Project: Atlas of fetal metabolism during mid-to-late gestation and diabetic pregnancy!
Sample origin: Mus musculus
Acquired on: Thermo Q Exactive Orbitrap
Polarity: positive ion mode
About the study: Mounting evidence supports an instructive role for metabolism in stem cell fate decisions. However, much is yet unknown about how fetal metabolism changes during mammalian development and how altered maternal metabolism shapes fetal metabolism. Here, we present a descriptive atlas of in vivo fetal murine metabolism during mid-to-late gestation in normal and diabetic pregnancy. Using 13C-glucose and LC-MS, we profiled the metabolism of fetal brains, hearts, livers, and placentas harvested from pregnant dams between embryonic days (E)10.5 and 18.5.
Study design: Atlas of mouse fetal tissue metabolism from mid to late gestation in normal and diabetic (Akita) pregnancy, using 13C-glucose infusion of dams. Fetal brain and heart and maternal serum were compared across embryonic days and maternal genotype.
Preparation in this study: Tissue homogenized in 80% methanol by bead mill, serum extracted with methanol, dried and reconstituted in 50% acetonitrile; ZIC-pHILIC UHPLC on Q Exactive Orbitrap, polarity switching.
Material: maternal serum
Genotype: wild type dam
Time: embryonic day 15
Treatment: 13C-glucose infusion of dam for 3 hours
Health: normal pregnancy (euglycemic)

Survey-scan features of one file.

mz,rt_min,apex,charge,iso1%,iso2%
182.0892,6.12,4.1e4,-,-,-
171.0160,6.12,4.0e4,-,-,-
363.1537,6.12,3.5e4,-,-,-
873.2254,6.12,3.4e4,-,-,-
180.0683,6.12,3.2e4,-,-,-
232.1172,6.12,3.2e4,-,-,-
872.0261,6.12,2.6e4,-,-,-
186.1483,6.12,2.1e4,-,-,-
165.1129,6.12,2.1e4,-,-,-
872.3254,6.12,2.0e4,-,-,-
166.1433,6.12,1.9e4,-,-,-
177.0242,6.12,1.7e4,-,-,-
970.9197,6.18,2.0e5,1,32,-
163.1090,6.18,1.2e5,-,-,-
968.3600,6.18,1.2e5,3,161,-
188.0345,6.18,8.2e4,-,-,-
182.0164,6.18,7.5e4,-,-,-
971.8112,6.18,7.4e4,3,102,-
182.0525,6.18,7.0e4,-,-,-
873.7290,6.18,6.3e4,-,-,-
968.1386,6.18,6.2e4,1,87,-
175.0572,6.18,5.8e4,-,-,-
873.6282,6.18,5.4e4,-,-,-
206.0441,6.18,5.0e4,-,-,-
875.0311,6.18,4.2e4,2,120,-
871.8251,6.18,3.8e4,-,-,-
969.9201,6.18,3.6e4,-,-,-
348.1753,6.18,3.2e4,-,-,-
122.0958,6.18,3.0e4,-,-,-
122.0449,6.18,3.0e4,-,-,-
116.1432,6.18,2.7e4,-,-,-
220.0363,6.18,2.3e4,-,-,-
166.0969,6.18,1.9e4,-,-,-
162.1047,6.23,2.6e5,-,-,-
160.1096,6.23,2.1e5,-,-,-
160.1858,6.23,2.0e5,-,-,-
160.1262,6.23,1.4e5,-,-,-
968.8056,6.23,1.3e5,-,-,-
162.1177,6.23,1.3e5,-,-,-
876.3329,6.23,9.0e4,-,-,-
162.1209,6.23,8.7e4,-,-,-
161.1298,6.23,8.1e4,-,-,-
969.2540,6.23,6.9e4,-,-,-
873.4273,6.23,6.7e4,1,80,-
876.5349,6.23,6.3e4,2,81,-
162.1004,6.23,5.6e4,-,-,-
160.1420,6.23,5.5e4,-,-,-
968.2472,6.23,5.3e4,3,277,-
875.2297,6.23,5.1e4,2,109,-
445.1632,6.23,3.0e4,-,-,-
382.1992,6.23,2.5e4,-,-,-
107.8174,6.23,2.2e4,-,-,-
973.5920,6.23,1.8e4,3,220,-
144.1014,6.28,3.0e5,-,-,-
971.0307,6.28,1.6e5,-,-,-
160.1569,6.28,1.3e5,-,-,-
160.0805,6.28,1.1e5,-,-,-
247.1279,6.28,1.0e5,-,-,-
162.1251,6.28,9.1e4,-,-,-
162.0967,6.28,7.2e4,-,-,-
875.9331,6.28,6.8e4,2,69,-
213.0628,6.28,6.8e4,-,-,-
213.0839,6.28,5.4e4,-,-,-
160.1603,6.28,5.3e4,-,-,-
386.1938,6.28,5.0e4,-,-,-
160.1458,6.28,5.0e4,-,-,-
873.5272,6.28,4.9e4,2,73,-
160.1183,6.28,4.9e4,-,-,-
875.1319,6.28,4.7e4,2,99,-
871.6263,6.28,4.6e4,-,-,-
176.1045,6.28,4.2e4,-,-,-
871.9245,6.28,3.7e4,-,-,-
261.1199,6.28,3.7e4,-,-,-
236.0721,6.28,3.5e4,-,-,-
344.1326,6.28,3.4e4,-,-,-
212.1141,6.28,2.7e4,-,-,-
162.0583,6.34,1.9e5,-,-,-
162.1681,6.34,1.6e5,-,-,-
250.0499,6.34,1.5e5,-,-,-
160.1880,6.34,9.2e4,-,-,-
162.0825,6.34,9.1e4,-,-,-
175.1318,6.34,5.9e4,-,-,-
260.0730,6.34,5.7e4,-,-,-
160.1045,6.34,5.5e4,-,-,-
871.7251,6.34,5.1e4,-,-,-
175.0456,6.34,4.6e4,-,-,-
385.1271,6.34,4.4e4,-,-,-
112.0757,6.34,3.1e4,-,-,-
276.1430,6.39,6.7e4,-,-,-
971.4774,6.39,6.3e4,-,-,-
147.0218,6.39,5.0e4,-,-,-
329.0941,6.39,3.6e4,-,-,-
133.0968,6.39,3.3e4,-,-,-
874.9299,6.39,2.8e4,-,-,-
104.0426,6.39,2.7e4,-,-,-
378.1380,6.39,2.3e4,-,-,-
156.1015,6.39,2.0e4,-,-,-
419.1365,6.45,5.6e4,-,-,-
342.2007,6.45,3.5e4,-,-,-
221.0176,6.45,3.4e4,-,-,-
192.1224,6.45,3.4e4,-,-,-
150.0756,6.45,3.2e4,-,-,-
262.1277,6.50,5.4e4,-,-,-
149.1280,6.50,3.8e4,-,-,-
274.1096,6.50,3.7e4,-,-,-
402.1039,6.50,3.3e4,-,-,-
163.0530,6.55,2.5e5,-,-,-
315.1570,6.55,2.2e5,-,-,-
361.1700,6.55,5.8e4,-,-,-
185.0551,6.55,5.4e4,-,-,-
230.1013,6.55,4.6e4,-,-,-
191.0170,6.55,3.0e4,-,-,-
205.0676,6.60,2.8e5,-,-,-
212.1297,6.60,2.5e5,-,-,-
235.0916,6.60,1.5e5,-,-,-
102.1278,6.60,7.7e4,-,-,-
262.1014,6.60,6.9e4,-,-,-
211.0877,6.60,5.0e4,-,-,-
174.0326,6.60,4.8e4,-,-,-
212.1080,6.60,4.6e4,-,-,-
351.1569,6.60,4.2e4,-,-,-
275.1226,6.60,4.1e4,-,-,-
383.2021,6.60,3.9e4,-,-,-
435.0773,6.60,3.7e4,-,-,-
199.0359,6.66,2.2e5,-,-,-
176.1275,6.66,2.1e5,-,-,-
148.0599,6.66,1.9e5,-,-,-
212.0859,6.66,1.8e5,-,-,-
168.0762,6.66,1.5e5,-,-,-
413.0955,6.66,1.4e5,-,-,-
76.0397,6.66,1.1e5,-,-,-
248.1118,6.66,7.8e4,-,-,-
220.0808,6.66,7.7e4,-,-,-
238.0913,6.66,5.4e4,-,-,-
263.1106,6.66,5.3e4,-,-,-
216.0622,6.66,4.5e4,-,-,-
318.9375,6.66,4.3e4,-,-,-
334.1383,6.66,3.9e4,-,-,-
180.0318,6.66,3.7e4,-,-,-
126.8950,6.66,2.5e4,-,-,-
190.0493,6.66,2.5e4,-,-,-
162.0755,6.70,2.8e5,1,14,-
287.1339,6.70,2.4e5,-,-,-
212.0126,6.70,2.4e5,-,-,-
116.0454,6.70,2.3e5,-,-,-
189.1058,6.70,2.2e5,-,-,-
264.1068,6.70,2.2e5,1,21,-
228.1070,6.70,1.7e5,-,-,-
198.0670,6.70,1.6e5,-,-,-
212.1046,6.70,1.5e5,-,-,-
198.1248,6.70,1.3e5,-,-,-
301.0733,6.70,1.3e5,-,-,-
165.0753,6.70,1.2e5,-,-,-
202.0677,6.70,1.2e5,-,-,-
256.1644,6.70,1.1e5,-,-,-
198.0867,6.70,1.1e5,-,-,-
146.0595,6.70,9.4e4,-,-,-
162.0214,6.70,9.1e4,-,-,-
669.1771,6.70,9.1e4,-,-,-
256.1016,6.70,8.8e4,-,-,-
85.0288,6.70,8.5e4,-,-,-
210.0965,6.70,8.1e4,-,-,-
181.0701,6.70,7.4e4,-,-,-
186.0958,6.70,7.1e4,-,-,-
238.9907,6.70,6.4e4,-,-,-
350.1001,6.70,5.8e4,-,-,-
246.0963,6.70,5.7e4,-,-,-
219.0967,6.70,5.6e4,-,-,-
210.0605,6.70,5.3e4,-,-,-
212.0776,6.70,5.2e4,-,-,-
386.0900,6.70,5.1e4,-,-,-
212.1346,6.70,4.6e4,-,-,-
270.1270,6.70,4.5e4,-,-,-
263.0685,6.70,4.5e4,-,-,-
136.0423,6.70,4.1e4,-,-,-
189.0863,6.70,3.7e4,-,-,-
226.1076,6.70,2.9e4,-,-,-
671.1740,6.70,2.9e4,-,-,-
212.1114,6.75,2.4e5,-,-,-
183.0961,6.75,1.7e5,-,-,-
707.0728,6.75,1.7e5,-,-,-
340.0457,6.75,1.7e5,-,-,-
338.0486,6.75,1.6e5,-,-,-
120.0574,6.75,1.5e5,-,-,-
278.1085,6.75,1.4e5,-,-,-
166.0696,6.75,1.4e5,-,-,-
339.0757,6.75,1.4e5,-,-,-
197.0066,6.75,1.3e5,-,-,-
203.0144,6.75,1.3e5,-,-,-
229.1115,6.75,1.2e5,-,-,-
164.0288,6.75,1.1e5,-,-,-
721.0519,6.75,1.1e5,-,-,-
127.0388,6.75,1.1e5,-,-,-
261.1371,6.75,9.4e4,-,-,-
193.0942,6.75,9.4e4,-,-,-
292.1014,6.75,8.4e4,-,-,-
169.0797,6.75,8.4e4,-,-,-
240.1173,6.75,8.1e4,-,-,-
446.0515,6.75,8.0e4,-,-,-
144.0650,6.75,7.8e4,-,-,-
284.9379,6.75,7.6e4,-,-,-
216.0857,6.75,7.5e4,-,-,-
302.1431,6.75,7.4e4,-,-,-
179.0399,6.75,7.3e4,-,-,-
212.0735,6.75,7.3e4,-,-,-
400.2426,6.75,7.3e4,-,-,-
336.0516,6.75,7.1e4,-,-,-
79.2288,6.75,7.1e4,-,-,-
444.0551,6.75,6.9e4,-,-,-
282.9402,6.75,6.9e4,-,-,-
177.0429,6.75,5.9e4,-,-,-
440.9830,6.75,5.7e4,-,-,-
293.0966,6.75,5.3e4,-,-,-
499.0542,6.75,5.2e4,-,-,-
233.0622,6.75,5.1e4,-,-,-
151.0692,6.75,4.8e4,-,-,-
257.1485,6.75,4.2e4,-,-,-
230.1134,6.75,4.1e4,-,-,-
215.0654,6.75,4.0e4,-,-,-
309.0929,6.75,3.9e4,-,-,-
218.1015,6.75,3.6e4,-,-,-
310.1191,6.80,2.9e5,1,22,-
274.0888,6.80,2.2e5,1,29,-
332.0936,6.80,2.2e5,-,-,-
234.0963,6.80,2.0e5,-,-,-
213.0936,6.80,1.4e5,-,-,-
303.1378,6.80,1.3e5,-,-,-
239.1228,6.80,1.3e5,-,-,-
320.0727,6.80,1.2e5,-,-,-
198.0423,6.80,1.1e5,-,-,-
179.0543,6.80,1.1e5,-,-,-
307.1087,6.80,1.0e5,-,-,-
404.1003,6.80,9.4e4,-,-,-
178.0704,6.80,9.3e4,-,-,-
320.1090,6.80,8.2e4,-,-,-
235.0995,6.80,6.4e4,-,-,-
280.1089,6.80,5.9e4,-,-,-
277.0987,6.80,5.5e4,-,-,-
174.0756,6.80,4.8e4,-,-,-
383.2158,6.80,4.7e4,-,-,-
330.0716,6.80,3.0e4,-,-,-
212.0611,6.85,2.7e5,-,-,-
212.1779,6.85,1.9e5,-,-,-
176.0910,6.85,1.3e5,-,-,-
308.1131,6.85,1.3e5,-,-,-
306.1470,6.85,1.2e5,-,-,-
358.1956,6.85,1.1e5,-,-,-
208.0631,6.85,1.1e5,-,-,-
342.1489,6.85,1.0e5,-,-,-
429.1696,6.85,9.9e4,-,-,-
330.0950,6.85,6.6e4,-,-,-
309.1163,6.85,5.2e4,-,-,-
237.1063,6.85,5.2e4,-,-,-
102.0437,6.85,4.8e4,-,-,-
177.0687,6.85,4.1e4,-,-,-
236.0720,6.85,3.9e4,-,-,-
252.1432,6.85,3.3e4,-,-,-
392.1195,6.90,8.9e4,-,-,-
218.1490,6.90,7.4e4,-,-,-
300.1369,6.90,7.1e4,-,-,-
245.0736,6.90,5.6e4,-,-,-
294.1169,6.96,2.6e5,1,24,-
174.0867,6.96,2.5e5,-,-,-
502.1426,6.96,1.8e5,-,-,-
178.0581,6.96,1.7e5,-,-,-
212.1747,6.96,1.6e5,-,-,-
324.1482,6.96,1.4e5,-,-,-
367.1627,6.96,1.3e5,-,-,-
156.0848,6.96,1.2e5,-,-,-
156.0482,6.96,1.0e5,-,-,-
156.0656,6.96,9.9e4,-,-,-
222.0570,6.96,6.5e4,-,-,-
290.1334,6.96,5.8e4,-,-,-
231.1440,6.96,4.2e4,-,-,-
314.1335,6.96,3.5e4,-,-,-
308.0896,7.01,2.6e5,-,-,-
405.0668,7.01,2.4e5,-,-,-
306.0601,7.01,1.4e5,-,-,-
82.0523,7.01,9.3e4,-,-,-
491.1859,7.01,8.7e4,-,-,-
212.0101,7.01,8.3e4,-,-,-
970.9196,7.01,8.1e4,-,-,-
487.1794,7.01,7.9e4,-,-,-
263.0728,7.01,7.7e4,-,-,-
407.0941,7.01,6.8e4,-,-,-
493.2004,7.01,6.4e4,-,-,-
112.0868,7.01,5.8e4,-,-,-
106.0863,7.01,4.7e4,-,-,-
81.0443,7.01,4.1e4,-,-,-
132.0491,7.06,2.7e5,-,-,-
397.1197,7.06,2.5e5,1,25,-
244.0781,7.06,2.4e5,-,-,-
494.1958,7.06,2.1e5,1,25,-
392.1029,7.06,1.8e5,-,-,-
307.0248,7.06,1.5e5,-,-,-
132.1050,7.06,1.2e5,-,-,-
390.1034,7.06,1.1e5,-,-,-
490.1820,7.06,1.1e5,-,-,-
393.1058,7.06,1.1e5,-,-,-
156.0632,7.06,1.0e5,-,-,-
156.0892,7.06,9.9e4,-,-,-
304.1487,7.06,9.2e4,-,-,-
250.0982,7.06,9.0e4,-,-,-
394.1094,7.06,8.7e4,-,-,-
248.0938,7.06,7.6e4,-,-,-
281.0287,7.06,6.8e4,-,-,-
383.1140,7.11,2.8e5,-,-,-
343.1517,7.11,2.3e5,-,-,-
389.1341,7.11,1.8e5,-,-,-
86.0603,7.11,1.5e5,-,-,-
306.0465,7.11,1.4e5,-,-,-
272.1236,7.11,1.2e5,-,-,-
384.1171,7.11,1.2e5,-,-,-
287.0885,7.11,1.1e5,-,-,-
225.0457,7.11,1.0e5,-,-,-
114.0549,7.11,9.2e4,-,-,-
407.0734,7.11,8.3e4,-,-,-
385.1206,7.11,7.1e4,-,-,-
396.1233,7.11,6.6e4,-,-,-
301.1411,7.11,5.7e4,-,-,-
289.0952,7.11,3.7e4,-,-,-
90.0643,7.16,2.4e5,-,-,-
273.1273,7.16,1.5e5,-,-,-
276.1372,7.16,1.4e5,-,-,-
233.1122,7.16,8.9e4,-,-,-
291.1172,7.16,7.7e4,-,-,-
464.1851,7.16,7.6e4,-,-,-
163.9771,7.16,6.8e4,-,-,-
168.0957,7.16,5.1e4,-,-,-
218.0788,7.21,3.0e5,-,-,-
398.0316,7.21,2.8e5,-,-,-
314.1447,7.21,2.4e5,-,-,-
90.0460,7.21,2.2e5,-,-,-
271.1203,7.21,1.8e5,-,-,-
90.0782,7.21,1.7e5,-,-,-
458.1649,7.21,1.6e5,1,46,-
90.0330,7.21,1.5e5,-,-,-
495.1073,7.21,1.4e5,-,-,-
90.0655,7.21,1.3e5,-,-,-
273.0172,7.21,1.1e5,-,-,-
460.1717,7.21,6.1e4,-,-,-
328.1851,7.21,6.0e4,-,-,-
590.1104,7.26,1.8e5,-,-,-
108.0113,7.26,1.6e5,-,-,-
970.3631,7.26,1.6e5,-,-,-
72.0555,7.26,1.4e5,-,-,-
263.1225,7.26,1.3e5,-,-,-
376.0493,7.26,1.1e5,-,-,-
87.0789,7.26,9.8e4,-,-,-
126.0365,7.26,7.9e4,-,-,-
253.0312,7.26,4.0e4,-,-,-
148.1264,7.31,3.1e5,-,-,-
129.0655,7.31,2.8e5,-,-,-
132.1004,7.31,2.2e5,-,-,-
343.1627,7.31,1.9e5,-,-,-
148.0846,7.31,1.8e5,-,-,-
516.1904,7.31,8.6e4,-,-,-
762.2420,7.31,7.9e4,-,-,-
775.0701,7.31,7.6e4,-,-,-
968.5808,7.31,6.5e4,-,-,-
164.0910,7.31,6.1e4,-,-,-
219.1735,7.31,5.9e4,-,-,-
130.0327,7.36,3.1e5,-,-,-
147.0660,7.36,2.7e5,-,-,-
515.1869,7.36,1.3e5,-,-,-
148.1036,7.36,1.3e5,-,-,-
150.0656,7.36,1.2e5,-,-,-
217.1287,7.36,1.2e5,-,-,-
518.1964,7.36,6.5e4,-,-,-
517.1931,7.36,6.5e4,-,-,-
131.0365,7.36,6.5e4,-,-,-
130.0697,7.36,6.2e4,-,-,-
294.0718,7.36,5.4e4,-,-,-
130.0103,7.42,2.7e5,-,-,-
296.1544,7.42,2.4e5,-,-,-
522.1183,7.42,2.1e5,-,-,-
225.1224,7.42,1.3e5,-,-,-
521.2072,7.42,1.1e5,-,-,-
177.1227,7.42,8.8e4,-,-,-
136.0212,7.42,8.5e4,-,-,-
204.0858,7.42,8.1e4,-,-,-
151.0827,7.42,8.1e4,-,-,-
131.0691,7.42,6.2e4,-,-,-
647.1309,7.42,6.1e4,-,-,-
131.0133,7.42,5.6e4,-,-,-
302.1446,7.42,5.5e4,-,-,-
75.0313,7.42,4.2e4,-,-,-
256.2627,7.42,3.9e4,-,-,-
150.0797,7.47,2.6e5,-,-,-
189.1227,7.47,2.1e5,-,-,-
149.1322,7.47,1.8e5,-,-,-
272.0898,7.47,1.4e5,-,-,-
544.0996,7.47,1.4e5,-,-,-
543.1723,7.47,1.3e5,-,-,-
150.1058,7.47,1.2e5,-,-,-
970.5854,7.47,1.2e5,-,-,-
85.0480,7.47,1.1e5,-,-,-
131.0468,7.47,9.9e4,-,-,-
150.0374,7.47,9.6e4,-,-,-
419.0854,7.47,9.4e4,-,-,-
